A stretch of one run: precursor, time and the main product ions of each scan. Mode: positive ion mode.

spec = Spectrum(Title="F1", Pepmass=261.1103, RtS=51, mass_to_charge=[81.0340, 97.0304, 100.8922, 107.0822, 109.0225, 114.0437, 135.1021, 143.1072, 153.0947, 158.1109, 163.0580, 172.0527, 173.9089, 179.0902, 185.0769, 185.1111, 186.0572, 189.0162, 190.0588, 197.1279, 198.0892, 207.1380, 208.1226, 214.0836, 225.1408, 226.1027, 226.1535, 227.1351, 227.1651, 232.0900, 235.0032, 237.0658, 241.1527, 245.0703, 245.0938, 261.1118], I=[8, 8, 8, 9, 8, 8, 11, 24, 8, 8, 8, 8, 10, 8, 8, 12, 11, 9, 10, 9, 8, 11, 10, 9, 8, 10, 12, 8, 8, 8, 9, 9, 10, 10, 10, 100])

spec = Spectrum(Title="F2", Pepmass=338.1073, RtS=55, mass_to_charge=[87.0486, 107.0822, 111.0178, 132.1173, 137.0079, 144.9445, 157.0827, 158.0108, 162.0695, 177.0609, 177.0900, 178.0860, 181.0775, 183.0996, 192.0701, 201.1109, 205.0809, 205.1167, 206.0915, 212.9943, 224.1045, 225.1025, 233.0812, 259.0112, 270.0580, 285.9017, 285.9756, 293.0478, 305.2454, 313.0814, 321.3694, 328.9648, 336.1422, 336.1823, 336.3900, 338.1069], I=[15, 15, 17, 17, 15, 18, 17, 17, 17, 20, 20, 17, 19, 51, 18, 17, 18, 19, 14, 17, 15, 17, 19, 17, 19, 20, 18, 16, 26, 16, 14, 19, 17, 15, 19, 100])

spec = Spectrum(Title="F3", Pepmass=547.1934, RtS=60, mass_to_charge=[157.0802, 159.0946, 161.9784, 175.0905, 205.0967, 209.0038, 213.2293, 233.0773, 234.0837, 239.0581, 245.0422, 255.1896, 265.0670, 288.9583, 312.1401, 316.1206, 337.1043, 338.1111, 341.1719, 365.1362, 413.1566, 526.9879], I=[8, 4, 4, 5, 5, 4, 5, 12, 6, 4, 4, 5, 4, 5, 4, 5, 100, 19, 4, 8, 5, 5])

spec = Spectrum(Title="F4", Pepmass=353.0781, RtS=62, mass_to_charge=[97.1087, 114.0924, 136.0741, 157.0851, 160.0689, 163.0706, 177.1164, 178.0727, 181.0667, 183.1006, 184.0695, 191.0658, 195.0636, 197.1166, 206.0857, 210.9568, 219.0477, 219.0859, 219.8987, 221.0735, 224.1044, 233.0751, 239.1533, 245.1044, 246.9752, 249.0444, 256.0954, 264.1647, 278.1238, 299.1120, 303.1894, 331.0555, 335.0933, 351.1573, 351.2079, 353.0810], I=[31, 100, 29, 30, 43, 32, 31, 43, 25, 71, 28, 28, 33, 24, 29, 32, 23, 28, 32, 34, 24, 28, 39, 37, 36, 27, 23, 25, 23, 27, 25, 23, 24, 31, 28, 37])

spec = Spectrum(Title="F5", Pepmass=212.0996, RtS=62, mass_to_charge=[105.0334, 106.0381, 135.0789, 149.0606, 150.0641, 151.0396, 195.1027], I=[25, 12, 6, 100, 12, 4, 7])

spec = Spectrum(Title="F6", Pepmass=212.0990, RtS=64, mass_to_charge=[95.0478, 105.0329, 106.0356, 149.0601, 150.0633, 151.0429, 167.0701, 195.1304], I=[5, 37, 5, 100, 11, 5, 5, 4])

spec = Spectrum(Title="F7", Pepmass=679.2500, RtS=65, mass_to_charge=[164.0850, 197.0329, 221.0764, 251.0183, 269.0462, 275.0856, 284.1397, 299.0123, 304.9536, 311.9919, 314.0493, 316.2442, 335.1114, 337.1062, 338.1059, 339.1173, 341.0507, 349.2044, 356.1102, 363.0685, 365.1351, 366.1386, 373.1252, 375.0475, 378.1219, 386.1265, 395.0678, 419.1214, 426.1543, 493.7872, 501.1588, 505.1822, 535.9650, 540.1887, 541.0992, 599.0594], I=[9, 7, 6, 7, 8, 8, 8, 9, 7, 7, 7, 11, 8, 43, 6, 7, 12, 6, 8, 6, 100, 44, 7, 8, 7, 6, 6, 7, 9, 8, 7, 9, 8, 8, 6, 6])

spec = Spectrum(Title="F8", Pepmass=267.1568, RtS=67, mass_to_charge=[98.9825, 99.0438, 114.1392, 115.0764, 125.0603, 131.0457, 132.1000, 133.1062, 135.0997, 136.0626, 136.0788, 155.1083, 157.1001, 159.0721, 163.0021, 163.0706, 165.0847, 179.0768, 180.0891, 183.0970, 187.0943, 189.1090, 195.0624, 197.0134, 206.0858, 209.0788, 218.0721, 235.0367, 235.0611, 249.0978, 249.1574, 251.0468, 251.0720, 251.1917, 257.0762, 267.1559], I=[20, 17, 28, 24, 27, 18, 22, 19, 17, 16, 19, 16, 18, 21, 16, 18, 21, 16, 25, 16, 18, 25, 23, 26, 30, 18, 23, 19, 17, 20, 17, 17, 18, 23, 21, 100])

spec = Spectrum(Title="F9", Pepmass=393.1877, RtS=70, mass_to_charge=[86.9985, 95.0472, 109.1034, 132.0991, 141.0911, 144.0843, 152.0610, 155.0637, 165.9363, 173.0161, 181.0946, 183.0996, 209.0773, 213.1127, 215.0591, 223.0968, 224.0688, 226.9643, 232.2717, 233.0797, 234.0818, 234.9209, 235.0550, 235.0854, 236.1076, 241.0786, 261.1092, 264.1132, 283.0586, 326.0976, 331.2184, 333.3018, 345.1267, 349.0634, 361.2302, 377.1178], I=[9, 8, 9, 11, 7, 9, 10, 8, 7, 6, 8, 13, 9, 8, 9, 7, 7, 7, 7, 100, 35, 7, 6, 10, 8, 9, 7, 8, 8, 10, 7, 7, 7, 6, 9, 10])

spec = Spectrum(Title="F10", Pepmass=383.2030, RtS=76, mass_to_charge=[113.9906, 140.0682, 152.0560, 157.0801, 158.0882, 179.0395, 183.0989, 184.1126, 185.9513, 195.0651, 202.1099, 204.1299, 207.0370, 214.8899, 219.0947, 221.0734, 223.0934, 223.1442, 224.1006, 224.1252, 225.0725, 225.1092, 226.1109, 307.1027, 311.1813, 323.0784, 327.1573, 331.0663, 347.1495, 348.0464, 354.0800, 363.1556, 365.2952, 366.2913, 367.1021, 375.0590], I=[16, 25, 14, 22, 13, 17, 46, 44, 16, 20, 15, 19, 18, 12, 19, 19, 100, 21, 23, 18, 12, 59, 25, 13, 14, 13, 25, 12, 23, 25, 22, 12, 15, 19, 17, 17])

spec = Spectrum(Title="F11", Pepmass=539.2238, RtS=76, mass_to_charge=[141.0887, 149.0587, 182.2026, 184.1018, 189.9025, 199.0582, 218.7947, 225.1079, 226.1136, 227.1319, 247.1048, 250.2190, 251.1285, 257.0537, 281.1220, 283.1061, 283.1554, 289.2455, 310.1723, 313.1299, 315.1269, 317.0047, 337.1051, 337.1615, 338.1075, 339.1554, 365.1340, 379.1134, 381.0653, 383.0896, 407.1381, 449.1277, 479.1484, 481.1172, 519.2089, 520.1379], I=[10, 22, 11, 10, 10, 12, 12, 60, 22, 12, 13, 10, 10, 14, 12, 14, 10, 11, 11, 12, 15, 11, 100, 16, 35, 14, 24, 11, 13, 17, 13, 11, 16, 12, 11, 15])

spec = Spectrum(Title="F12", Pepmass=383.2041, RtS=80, mass_to_charge=[96.9363, 111.9980, 117.0866, 121.0297, 124.8425, 141.0863, 157.0826, 162.0771, 169.1525, 170.0326, 179.0847, 181.0664, 181.0835, 183.1003, 183.2102, 188.0697, 207.0857, 211.1040, 213.1132, 218.0191, 222.0795, 223.0933, 224.0944, 225.1102, 225.1716, 226.1187, 227.0930, 229.0263, 235.0701, 245.0515, 249.1479, 258.1002, 259.0815, 326.1693, 363.1178, 367.1364], I=[17, 12, 14, 14, 19, 14, 13, 19, 14, 15, 18, 13, 16, 75, 12, 19, 12, 14, 17, 17, 16, 54, 26, 100, 16, 20, 12, 13, 15, 13, 12, 18, 17, 13, 12, 12])

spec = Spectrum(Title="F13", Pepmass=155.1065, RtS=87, mass_to_charge=[86.0960, 91.0513, 95.0480, 95.0829, 97.0655, 99.0457, 99.0734, 105.0350, 109.0686, 109.1003, 110.1064, 111.0785, 113.9609, 127.0734, 128.1198, 130.0553, 131.9731, 136.9799, 137.0611, 137.0948, 149.9845, 155.1074], I=[22, 15, 43, 25, 22, 20, 14, 25, 29, 29, 35, 17, 29, 20, 29, 30, 26, 20, 26, 30, 13, 100])

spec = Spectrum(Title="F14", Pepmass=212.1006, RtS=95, mass_to_charge=[95.0836, 105.0340, 106.0370, 149.0603, 150.0647, 151.0738, 169.0827, 195.1210], I=[7, 21, 10, 100, 18, 5, 5, 6])

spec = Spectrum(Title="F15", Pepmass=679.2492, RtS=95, mass_to_charge=[77.0159, 149.0633, 160.9933, 183.0569, 201.1278, 205.0142, 223.0938, 240.2090, 251.0153, 284.1029, 297.1043, 311.0518, 313.0955, 314.1128, 319.1106, 323.0428, 325.1614, 331.0122, 337.0101, 337.1059, 337.1487, 338.1147, 339.1153, 341.0508, 363.1444, 365.1356, 365.1750, 365.2179, 365.7096, 366.1385, 367.1470, 397.7116, 507.2800, 545.0740, 559.0599, 586.5440], I=[17, 12, 11, 15, 12, 10, 13, 17, 15, 10, 10, 14, 11, 13, 10, 9, 14, 11, 13, 81, 14, 9, 13, 11, 10, 100, 14, 21, 10, 29, 15, 9, 13, 11, 10, 12])

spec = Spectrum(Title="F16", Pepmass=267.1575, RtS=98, mass_to_charge=[83.0868, 85.0992, 93.0673, 97.0264, 100.0274, 105.0350, 107.0842, 137.0567, 153.0946, 155.1107, 159.1171, 165.0948, 168.0735, 173.0997, 174.1317, 187.0235, 195.2122, 203.1087, 204.0844, 205.0511, 207.0627, 207.1091, 207.1343, 209.1848, 230.1557, 231.1187, 235.8570, 245.0950, 246.0045, 249.0757, 250.0744, 250.1467, 251.0939, 259.0943, 263.0202, 267.1548], I=[34, 34, 35, 31, 28, 28, 20, 24, 30, 19, 32, 38, 34, 31, 25, 30, 30, 35, 35, 30, 24, 34, 25, 36, 26, 21, 34, 30, 24, 36, 30, 40, 39, 30, 20, 100])

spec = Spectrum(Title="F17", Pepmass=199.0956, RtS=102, mass_to_charge=[85.0277, 99.0438, 105.0331, 109.0660, 111.0848, 120.0062, 121.1018, 123.0455, 125.0981, 126.9502, 135.0840, 137.0942, 138.1247, 139.1311, 140.0473, 141.0958, 147.0798, 153.0908, 154.0578, 155.0727, 156.9780, 157.0787, 163.0604, 163.0798, 165.0872, 171.0840, 173.0762, 174.9695, 177.0370, 180.1215, 181.0811, 181.1255, 182.1167, 183.1026, 187.0698, 199.0949], I=[33, 27, 41, 34, 25, 29, 27, 26, 24, 31, 29, 25, 25, 29, 32, 29, 22, 42, 30, 40, 23, 39, 30, 32, 22, 34, 22, 29, 31, 42, 50, 32, 29, 31, 22, 100])

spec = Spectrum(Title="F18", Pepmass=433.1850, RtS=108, mass_to_charge=[84.0518, 84.0773, 97.0245, 127.0405, 149.0634, 164.9903, 174.0558, 178.9998, 179.1062, 190.1411, 194.0893, 199.0584, 210.0831, 215.1437, 223.0951, 224.0975, 225.1074, 225.2189, 226.1088, 233.0806, 234.0828, 235.0978, 241.1435, 243.0581, 251.1005, 257.1465, 258.1547, 261.1111, 262.1206, 263.0408, 265.1513, 278.0379, 303.0754, 361.1360, 415.1351, 431.1345], I=[10, 8, 11, 10, 7, 12, 8, 8, 9, 12, 8, 8, 9, 9, 32, 15, 35, 8, 7, 100, 18, 8, 8, 10, 10, 9, 8, 33, 16, 7, 7, 10, 9, 11, 8, 10])

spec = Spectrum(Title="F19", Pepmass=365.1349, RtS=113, mass_to_charge=[95.0859, 117.0844, 118.0846, 134.0573, 135.1643, 137.0963, 140.1058, 141.0698, 148.1231, 167.0688, 168.0720, 183.0648, 183.1036, 185.0497, 185.0790, 191.0685, 198.0778, 200.0775, 204.1384, 206.0913, 207.0685, 209.0727, 232.1170, 233.0879, 255.9999, 281.1753, 290.0776, 295.1475, 300.0890, 307.0260, 311.1462, 315.1386, 326.2015, 347.2309, 363.1896, 365.1367], I=[17, 10, 12, 15, 12, 13, 10, 11, 12, 10, 14, 11, 10, 13, 25, 10, 10, 21, 11, 13, 10, 13, 10, 12, 11, 11, 14, 14, 11, 14, 13, 11, 15, 11, 13, 100])

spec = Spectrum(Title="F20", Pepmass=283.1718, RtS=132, mass_to_charge=[79.0705, 86.0960, 89.0593, 97.1047, 103.0399, 105.8658, 123.0802, 123.1139, 132.0990, 133.0871, 141.0556, 143.0956, 154.0529, 169.0852, 182.0845, 183.1037, 189.0871, 195.1223, 196.0603, 201.1361, 204.1924, 206.9998, 207.0998, 209.0668, 219.1064, 225.1083, 240.1257, 240.2889, 244.2368, 247.0970, 253.0895, 263.1382, 264.0939, 267.0869, 267.2039, 274.2159], I=[67, 93, 82, 67, 87, 90, 85, 72, 78, 96, 76, 83, 73, 84, 68, 85, 100, 100, 84, 78, 70, 71, 71, 68, 76, 68, 85, 71, 80, 67, 68, 74, 73, 82, 67, 76])

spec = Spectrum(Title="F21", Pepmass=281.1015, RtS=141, mass_to_charge=[100.9161, 107.0492, 118.8787, 123.0830, 127.0390, 128.0793, 141.0894, 159.0795, 161.1319, 163.1123, 165.0514, 167.0725, 168.0735, 171.1022, 180.1397, 181.0882, 190.0532, 190.1299, 197.0751, 201.0882, 204.0759, 218.0969, 219.0672, 232.0656, 245.1417, 245.1635, 251.1191, 259.0639, 263.0932, 263.1236, 265.1426, 265.1931, 268.0700, 269.0755, 279.1153, 281.0998], I=[38, 34, 36, 40, 62, 36, 35, 44, 34, 41, 38, 42, 38, 43, 35, 38, 35, 41, 40, 35, 48, 37, 37, 37, 38, 55, 35, 100, 89, 60, 91, 46, 67, 36, 37, 89])

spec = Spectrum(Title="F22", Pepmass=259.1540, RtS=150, mass_to_charge=[101.0631, 104.0735, 115.0776, 123.0826, 125.0780, 127.0756, 129.0552, 134.0803, 141.1264, 147.0796, 159.1133, 163.0742, 163.1099, 167.1044, 174.1395, 177.0528, 177.1269, 179.1139, 181.1220, 183.1009, 187.0942, 195.1095, 195.1380, 205.1233, 207.0999, 207.1405, 211.1328, 223.0907, 223.1320, 224.1438, 225.1087, 225.1478, 241.1031, 241.1420, 242.1455, 243.1242], I=[40, 40, 45, 85, 42, 60, 41, 46, 40, 58, 73, 50, 66, 90, 46, 46, 53, 42, 42, 43, 61, 42, 52, 52, 57, 67, 46, 49, 78, 42, 41, 77, 45, 100, 77, 66])

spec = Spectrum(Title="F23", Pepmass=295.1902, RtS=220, mass_to_charge=[95.0492, 97.0636, 101.0639, 105.0704, 111.0492, 121.0412, 123.0830, 124.0309, 125.0592, 125.0945, 131.0843, 133.1023, 139.1123, 153.0908, 167.1075, 168.1122, 174.0924, 180.8715, 183.1026, 189.1254, 195.0976, 235.1768, 243.1539, 248.1042, 249.1511, 255.1038, 259.1745, 276.1994, 277.1419, 277.1772, 278.1139, 279.1558, 279.1932, 293.1493, 293.2144, 295.1875], I=[38, 39, 40, 41, 43, 40, 62, 42, 42, 89, 37, 52, 43, 72, 56, 62, 44, 44, 48, 45, 100, 38, 38, 42, 56, 41, 50, 49, 62, 98, 57, 61, 38, 38, 48, 97])

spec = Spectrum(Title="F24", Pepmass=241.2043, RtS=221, mass_to_charge=[78.0416, 81.9888, 94.0672, 95.0860, 96.0888, 97.0675, 99.0450, 99.0804, 107.0862, 109.0653, 111.0785, 114.0267, 114.0564, 123.0786, 123.0856, 123.1161, 124.1204, 125.8462, 134.9403, 140.1435, 141.0935, 149.0939, 170.0948, 172.0611, 177.1375, 183.1079, 194.1445, 196.1438, 204.1498, 211.2196, 213.0900, 223.1344, 224.1639, 226.1504, 227.0900, 241.2038], I=[10, 15, 11, 10, 9, 13, 24, 21, 10, 21, 13, 12, 10, 12, 12, 23, 10, 12, 12, 10, 9, 13, 11, 13, 12, 9, 9, 11, 10, 12, 9, 18, 9, 10, 15, 100])

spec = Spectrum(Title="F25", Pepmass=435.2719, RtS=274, mass_to_charge=[105.0331, 125.0933, 127.0816, 139.0749, 151.0333, 167.1050, 169.1153, 189.1156, 209.1170, 213.1156, 217.1485, 219.1096, 225.0728, 226.1447, 227.1289, 229.1544, 231.1326, 245.1373, 246.1404, 261.1528, 263.1515, 265.1597, 265.1999, 277.2264, 305.2159, 307.1727, 308.2222, 357.2006, 375.0941, 397.2191, 399.2427, 400.2348, 401.2545, 415.2322, 433.2560, 435.2712], I=[5, 7, 5, 7, 4, 10, 4, 8, 5, 11, 5, 4, 4, 4, 12, 4, 4, 8, 4, 7, 5, 5, 4, 4, 4, 5, 6, 4, 4, 6, 14, 6, 7, 9, 26, 100])

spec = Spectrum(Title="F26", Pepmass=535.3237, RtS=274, mass_to_charge=[97.0638, 111.0786, 125.0944, 137.0979, 141.0904, 153.0923, 163.0758, 163.1139, 165.1225, 177.0557, 183.1001, 211.1302, 221.1368, 233.0844, 249.1451, 251.1212, 275.1288, 309.1713, 335.1822, 345.1565, 365.1343, 376.2230, 379.2109, 393.2357, 419.2354, 433.2561, 464.7819, 481.2762, 499.2454, 517.3069, 519.3316, 532.3191, 532.3490, 532.3947, 533.3035, 535.3278], I=[11, 12, 12, 12, 17, 22, 23, 12, 11, 14, 20, 12, 16, 16, 12, 12, 15, 11, 13, 17, 12, 14, 13, 14, 12, 11, 12, 15, 13, 12, 23, 11, 26, 14, 100, 96])

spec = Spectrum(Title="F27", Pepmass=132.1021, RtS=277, mass_to_charge=[86.0959, 90.0583, 105.0696, 132.1002], I=[90, 13, 11, 100])

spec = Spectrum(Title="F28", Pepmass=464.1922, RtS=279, mass_to_charge=[89.0591, 105.0330, 149.0232, 149.0608, 150.0259, 150.0626, 193.0866, 194.0897, 211.0964, 227.1297, 237.0767, 238.0798, 241.1421, 245.1354, 259.1560, 341.1024, 342.1027, 411.2397, 429.2491, 447.1645], I=[8, 8, 44, 100, 5, 9, 27, 5, 5, 4, 48, 6, 7, 6, 5, 40, 13, 4, 16, 8])

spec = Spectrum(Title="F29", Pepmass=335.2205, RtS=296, mass_to_charge=[85.0645, 89.0595, 95.0871, 97.1029, 107.1378, 139.1148, 141.0912, 143.1125, 149.0547, 150.0626, 159.1134, 167.1010, 168.1408, 179.0717, 189.1091, 193.0909, 202.1476, 214.1711, 217.0695, 231.0949, 235.2076, 239.1536, 242.1324, 278.2236, 279.2334, 297.2451, 302.1212, 304.1354, 315.1956, 316.2835, 317.1785, 317.2095, 319.1881, 323.8297, 333.2009, 335.2176], I=[18, 18, 35, 16, 22, 16, 18, 16, 28, 20, 20, 16, 18, 17, 17, 18, 17, 18, 16, 17, 17, 16, 20, 19, 32, 18, 16, 16, 16, 25, 17, 26, 23, 16, 39, 100])

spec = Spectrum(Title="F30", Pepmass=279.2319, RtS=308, mass_to_charge=[95.0833, 96.0850, 105.0352, 107.0855, 121.0975, 124.0842, 125.0937, 125.1293, 127.0780, 135.0836, 135.1138, 137.1385, 139.1100, 143.0696, 152.0831, 154.0949, 159.1230, 160.0715, 161.1312, 163.0762, 167.0778, 176.0678, 191.1401, 193.1130, 193.1626, 207.1201, 220.0256, 220.1701, 233.2199, 234.1264, 243.2061, 244.1625, 244.2184, 261.1526, 277.1734, 279.2295], I=[28, 26, 26, 52, 34, 25, 27, 28, 26, 23, 32, 23, 26, 30, 26, 30, 26, 26, 44, 60, 26, 24, 27, 23, 30, 24, 23, 24, 24, 29, 26, 45, 24, 29, 24, 100])

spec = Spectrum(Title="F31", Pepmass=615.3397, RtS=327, mass_to_charge=[131.0730, 137.0949, 149.0607, 153.0899, 167.1041, 171.1041, 189.1122, 211.1450, 213.1147, 227.1275, 239.1248, 253.1451, 287.1906, 289.1862, 302.1930, 337.1052, 350.2318, 383.2077, 397.2233, 401.2211, 409.2216, 410.2204, 427.2325, 428.2466, 441.2372, 471.2513, 525.3513, 561.3079, 579.3203, 580.3278, 581.4105, 595.4144, 597.3230, 598.3293, 599.3409, 613.3702], I=[21, 28, 40, 31, 53, 48, 23, 30, 33, 100, 52, 32, 21, 23, 21, 30, 33, 25, 54, 28, 53, 32, 70, 45, 27, 22, 28, 33, 61, 43, 26, 26, 66, 32, 25, 27])

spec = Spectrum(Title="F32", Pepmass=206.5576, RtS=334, mass_to_charge=[97.0636, 105.0336, 106.0746, 124.0885, 134.0988, 148.0820, 149.0682, 152.9890, 160.9952, 162.9945, 165.1203, 169.0517, 179.0064, 186.0679, 187.1133, 194.0116, 195.0499, 196.0492, 196.1187, 196.9520, 197.9912, 204.0476, 204.8520], I=[24, 100, 8, 21, 23, 16, 17, 24, 23, 19, 17, 10, 29, 27, 31, 36, 51, 6, 27, 19, 14, 20, 6])

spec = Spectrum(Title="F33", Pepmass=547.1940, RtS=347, mass_to_charge=[101.0560, 107.0986, 121.1008, 125.0981, 143.1085, 149.0633, 165.0898, 184.0721, 189.1555, 201.1454, 207.1715, 215.1435, 227.1268, 228.1205, 231.1195, 233.0790, 233.1358, 235.1311, 249.1835, 255.2315, 327.1609, 329.1631, 337.1044, 337.2341, 338.1079, 339.1156, 393.2367, 394.1908, 405.2259, 509.3255, 511.3565, 512.3239, 515.7859, 527.3264, 544.3403, 545.3547], I=[5, 5, 8, 5, 5, 8, 5, 14, 5, 6, 4, 5, 11, 5, 7, 25, 4, 5, 5, 6, 5, 5, 100, 4, 26, 6, 5, 5, 5, 5, 8, 6, 5, 5, 9, 16])

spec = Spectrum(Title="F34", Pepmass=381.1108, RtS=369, mass_to_charge=[85.1030, 95.9799, 102.0517, 105.0331, 107.0700, 109.1065, 112.0908, 119.0848, 141.0559, 147.1331, 159.1124, 163.1140, 175.0697, 179.1090, 180.1720, 184.0805, 198.1033, 198.1369, 205.1568, 209.1047, 216.0311, 219.1186, 234.8054, 235.1223, 271.2469, 296.1837, 298.2364, 305.1694, 322.3326, 341.2384, 347.2574, 356.0770, 362.2552, 363.2621, 367.1979, 381.1080], I=[13, 16, 15, 19, 14, 14, 16, 18, 12, 15, 19, 12, 14, 18, 12, 15, 14, 13, 12, 15, 12, 14, 15, 22, 16, 17, 13, 16, 17, 12, 17, 12, 12, 12, 15, 100])

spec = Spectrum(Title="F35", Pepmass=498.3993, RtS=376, mass_to_charge=[89.0579, 103.0742, 123.1193, 125.0961, 125.1425, 142.1675, 147.0581, 151.1133, 153.0921, 157.0851, 171.0970, 177.1135, 177.1719, 184.0702, 185.1839, 191.1302, 211.0953, 215.1842, 221.1365, 229.2163, 231.1156, 245.1427, 265.1631, 273.2435, 323.2076, 341.2169, 423.3341, 436.3293, 461.3324, 463.3577, 479.3280, 481.3113, 481.3729, 482.3755, 496.3446, 498.4001], I=[27, 14, 19, 23, 11, 11, 14, 12, 15, 16, 18, 18, 18, 16, 16, 13, 12, 11, 12, 29, 12, 11, 12, 20, 12, 13, 12, 11, 11, 11, 19, 12, 100, 22, 14, 99])

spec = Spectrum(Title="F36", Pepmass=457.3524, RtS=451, mass_to_charge=[89.0592, 109.1032, 127.0386, 141.0531, 145.0855, 149.1304, 152.0607, 159.1158, 163.0805, 183.1415, 187.0934, 187.1493, 191.1809, 199.0217, 217.0331, 232.2531, 256.1013, 261.0301, 279.2298, 311.2581, 329.1590, 385.2240, 395.3617, 413.3807, 414.3784, 414.4458, 415.3893, 424.3132, 437.3781, 439.3482, 439.3598, 440.3807, 441.3269, 454.3406, 455.3530, 457.3480], I=[10, 6, 11, 5, 6, 8, 6, 6, 6, 6, 5, 8, 8, 26, 7, 6, 7, 9, 7, 6, 12, 6, 7, 6, 11, 6, 8, 9, 7, 6, 12, 6, 11, 7, 12, 100])

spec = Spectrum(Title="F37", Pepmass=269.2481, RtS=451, mass_to_charge=[85.1009, 86.1051, 87.0762, 93.0672, 95.0879, 97.0662, 111.0801, 119.1105, 121.1022, 122.1056, 125.0957, 125.1357, 126.0982, 135.1214, 137.8956, 139.1145, 143.1502, 144.1055, 151.1517, 153.1277, 154.1341, 163.1491, 167.1463, 169.1548, 171.1124, 172.1749, 177.1690, 181.1604, 185.1901, 187.0287, 230.2248, 233.2225, 250.2187, 251.2390, 252.2437, 269.2519], I=[43, 41, 38, 42, 42, 47, 49, 44, 77, 38, 40, 48, 36, 37, 36, 71, 36, 43, 45, 44, 37, 41, 46, 40, 40, 36, 36, 86, 35, 34, 42, 47, 40, 100, 42, 54])

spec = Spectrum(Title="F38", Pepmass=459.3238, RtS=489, mass_to_charge=[97.0636, 107.0862, 109.1021, 110.1057, 111.0806, 111.1141, 131.0683, 132.1013, 135.1197, 139.1099, 139.1264, 145.1072, 149.1321, 153.0915, 159.1146, 163.1479, 164.0773, 167.1416, 171.1048, 183.2048, 193.1624, 199.1451, 203.1314, 215.1789, 311.2690, 325.0429, 407.3643, 415.3578, 423.3495, 423.3784, 425.3777, 429.2704, 456.3540, 457.3090, 457.3519, 459.3214], I=[6, 6, 15, 6, 6, 7, 6, 6, 15, 10, 6, 5, 10, 7, 6, 9, 6, 5, 6, 6, 7, 11, 6, 6, 6, 8, 10, 7, 7, 6, 6, 7, 8, 12, 7, 100])

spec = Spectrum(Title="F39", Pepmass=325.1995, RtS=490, mass_to_charge=[84.0901, 97.0990, 107.0864, 113.0567, 123.1185, 129.0939, 137.0058, 139.0797, 156.1028, 158.1610, 167.1473, 181.1659, 185.8107, 197.0499, 210.1437, 211.2170, 218.1545, 252.1222, 263.2322, 265.2485, 269.1411, 277.2166, 278.2336, 279.9804, 283.2662, 285.2796, 286.3189, 302.6846, 303.0652, 305.2492, 307.2216, 308.2712, 322.0615, 323.1826, 325.1998], I=[10, 7, 7, 7, 7, 7, 8, 8, 4, 10, 5, 6, 7, 6, 9, 9, 6, 7, 8, 7, 7, 4, 6, 6, 12, 7, 8, 11, 5, 7, 7, 5, 4, 7, 100])

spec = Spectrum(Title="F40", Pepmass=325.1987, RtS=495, mass_to_charge=[94.8671, 95.0937, 104.0777, 109.0971, 143.1028, 144.1081, 145.0450, 146.8148, 175.1484, 179.1060, 181.1042, 183.1160, 227.0721, 262.2266, 265.1834, 265.2536, 269.1375, 272.0674, 283.2659, 285.2667, 292.2010, 294.7994, 305.1412, 306.2951, 307.1845, 309.2254, 310.2739, 310.3124, 313.2866, 321.7935, 321.9005, 323.2715, 325.1985], I=[5, 12, 5, 10, 10, 6, 2, 10, 11, 8, 7, 9, 2, 8, 8, 16, 9, 10, 8, 6, 8, 7, 8, 8, 5, 21, 8, 9, 8, 3, 4, 13, 100])

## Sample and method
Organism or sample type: Homo sapiens
Instrument: maXis
Preparation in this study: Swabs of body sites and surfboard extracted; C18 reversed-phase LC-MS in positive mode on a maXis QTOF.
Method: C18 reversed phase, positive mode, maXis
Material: skin swab: Hand
Data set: Surferbiome Ireland
Tags: surfer, american gut
